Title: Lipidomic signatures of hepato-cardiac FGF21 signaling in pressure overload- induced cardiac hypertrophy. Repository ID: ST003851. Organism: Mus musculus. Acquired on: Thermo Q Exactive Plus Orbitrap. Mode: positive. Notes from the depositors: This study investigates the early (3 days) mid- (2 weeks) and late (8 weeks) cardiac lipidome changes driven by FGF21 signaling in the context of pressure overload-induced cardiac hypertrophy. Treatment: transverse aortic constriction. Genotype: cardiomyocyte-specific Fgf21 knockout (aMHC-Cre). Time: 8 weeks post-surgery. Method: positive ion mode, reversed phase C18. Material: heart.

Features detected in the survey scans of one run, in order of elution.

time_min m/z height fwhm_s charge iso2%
7.15 243.1857 4.3e5 28 - -
7.18 201.1388 6.2e5 204 - -
7.18 253.2217 6.1e5 455 - -
7.18 170.1653 5.4e5 80 - -
7.18 321.2537 4.7e5 32 - -
7.18 208.1527 4.5e5 55 - -
7.22 303.2544 5.7e5 451 - -
7.22 290.1864 5.6e5 38 - -
7.22 185.2014 5.3e5 69 - -
7.22 307.2129 5.1e5 44 - -
7.22 279.2372 5.1e5 32 - -
7.22 223.1555 4.9e5 24 - -
7.22 154.1421 4.8e5 65 - -
7.22 307.2492 4.6e5 50 - -
7.22 304.2020 4.4e5 21 - -
7.22 293.1859 4.3e5 35 - -
7.25 633.5251 8.3e5 8 - -
7.25 294.2652 6.2e5 103 - -
7.25 279.1703 6.1e5 74 - -
7.25 280.1656 5.5e5 26 - -
7.25 291.2543 5.0e5 32 - -
7.25 216.1497 4.9e5 46 - -
7.25 200.1839 4.7e5 38 - -
7.28 320.2445 5.8e5 59 - -
7.28 320.2333 5.5e5 82 - -
7.28 300.2070 5.3e5 48 - -
7.28 183.1574 4.7e5 25 - -
7.28 262.1551 4.4e5 19 - -
7.31 236.1869 8.5e5 105 - -
7.31 173.1076 5.6e5 30 - -
7.31 718.5762 5.3e5 7 - -
7.31 321.2761 5.3e5 29 - -
7.31 275.1866 5.3e5 64 - -
7.35 297.1808 7.6e5 80 - -
7.35 283.2128 6.2e5 59 - -
7.35 207.1687 5.6e5 61 - -
7.35 252.1820 5.3e5 15 - -
7.35 213.1680 5.2e5 68 - -
7.35 302.2227 5.1e5 59 - -
7.38 200.1397 7.9e5 55 - -
7.41 244.2020 5.6e5 27 - -
7.41 157.1700 5.6e5 104 - -
7.41 249.1792 5.4e5 64 - -
7.41 253.2386 5.0e5 80 - -
7.43 255.1815 5.4e5 64 - -
7.43 291.2067 5.0e5 58 - -
7.43 340.3938 4.7e5 39 - -
7.43 293.1972 4.3e5 17 - -
7.50 276.1707 5.7e5 78 - -
7.50 288.2070 5.5e5 76 - -
7.50 202.1803 4.7e5 18 - -
7.50 208.1527 4.2e5 16 - -
7.50 178.1076 4.1e5 15 - -
7.53 792.5707 6.1e5 17 - -
7.53 251.1391 5.6e5 78 - -
7.53 162.1123 5.2e5 21 - -
7.53 162.0915 4.8e5 23 - -
7.56 261.2425 4.8e5 79 - -
7.66 226.1203 5.4e5 10 - -
7.76 1086.7609 4.1e5 14 - -
7.79 1061.7649 6.3e5 18 - -
7.79 800.7250 5.8e5 29 - -
7.83 702.6243 4.3e5 14 - -
7.86 256.1908 4.1e5 27 - -
7.86 253.2104 4.0e5 37 - -
7.89 283.2128 4.9e5 19 - -
7.93 806.6071 6.7e5 12 - -
7.93 220.1527 5.4e5 92 - -
7.93 253.2386 4.8e5 12 - -
7.93 281.2224 4.7e5 17 - -
7.93 249.1791 4.5e5 37 - -
7.93 238.1074 4.3e5 15 - -
7.93 293.2447 4.2e5 19 - -
7.93 180.1578 3.8e5 21 - -
7.96 682.5416 7.9e5 7 - -
7.96 237.1235 5.4e5 27 - -
7.96 161.1156 5.0e5 63 - -
7.96 207.1687 5.0e5 31 - -
7.96 245.1942 4.7e5 68 - -
7.96 162.1119 4.7e5 66 - -
7.96 202.1804 4.5e5 9 - -
7.96 183.1573 4.1e5 17 - -
7.96 213.1234 4.0e5 13 - -
7.99 268.2019 8.9e5 31 - -
7.99 218.1542 5.6e5 64 - -
7.99 279.1703 5.4e5 29 - -
7.99 302.2227 5.3e5 48 - -
7.99 279.2372 5.1e5 13 - -
7.99 185.2014 5.0e5 17 - -
7.99 309.2173 4.9e5 15 - -
7.99 200.1839 4.7e5 13 - -
7.99 173.1076 4.6e5 37 - -
7.99 193.1450 4.5e5 29 - -
8.02 289.2022 4.3e5 25 - -
8.02 320.2332 4.0e5 13 - -
8.05 822.6021 7.4e5 12 - -
8.08 798.6009 8.9e5 12 - -
8.08 987.7505 5.0e5 8 - -
8.08 1012.7445 4.4e5 8 - -
8.11 820.5868 8.7e5 10 1 -
